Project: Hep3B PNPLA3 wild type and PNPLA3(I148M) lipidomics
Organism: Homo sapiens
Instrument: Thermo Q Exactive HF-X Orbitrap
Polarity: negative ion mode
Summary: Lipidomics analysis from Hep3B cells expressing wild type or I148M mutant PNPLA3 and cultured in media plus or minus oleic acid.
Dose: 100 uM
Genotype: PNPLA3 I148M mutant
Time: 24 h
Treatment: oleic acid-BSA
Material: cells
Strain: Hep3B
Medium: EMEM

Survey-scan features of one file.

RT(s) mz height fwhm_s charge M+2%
724 884.565 3.0e5 25 - -
724 702.586 9.3e4 30 - -
724 1304.048 8.8e4 4 1 -
724 608.507 8.1e4 8 1 -
724 864.499 5.5e4 14 - -
724 727.600 5.3e4 13 - -
725 786.568 6.5e4 19 - -
725 509.494 6.5e4 45 - -
725 302.827 6.3e4 7 - -
725 482.336 5.9e4 13 - -
726 668.547 3.5e5 10 1 -
726 467.447 1.6e5 59 - -
726 582.781 1.2e5 6 - -
726 848.544 1.1e5 11 - -
726 1290.035 9.4e4 4 1 -
726 221.154 7.0e4 38 - -
726 711.653 5.6e4 17 - -
726 329.233 4.2e4 16 - -
727 1120.024 1.5e5 6 1 -
727 882.483 1.5e5 5 - -
727 586.629 1.4e5 6 - -
727 294.179 7.4e4 50 - -
727 1109.993 6.7e4 4 - -
727 650.187 6.5e4 6 - -
727 1498.079 6.2e4 10 - -
727 655.362 6.0e4 5 - -
727 748.613 5.4e4 13 - -
727 749.570 5.4e4 7 - -
728 934.647 2.6e5 8 1 20
728 696.488 2.1e5 8 - -
728 888.499 1.6e5 6 1 -
728 473.282 1.6e5 34 1 -
728 582.254 1.5e5 9 2 -
728 621.521 9.5e4 7 - -
728 886.558 4.9e4 11 - -
728 866.505 4.9e4 6 - -
729 861.550 2.3e5 8 - -
729 626.537 6.7e4 7 - -
729 454.435 5.7e4 31 - -
729 1122.716 2.2e5 6 1 -
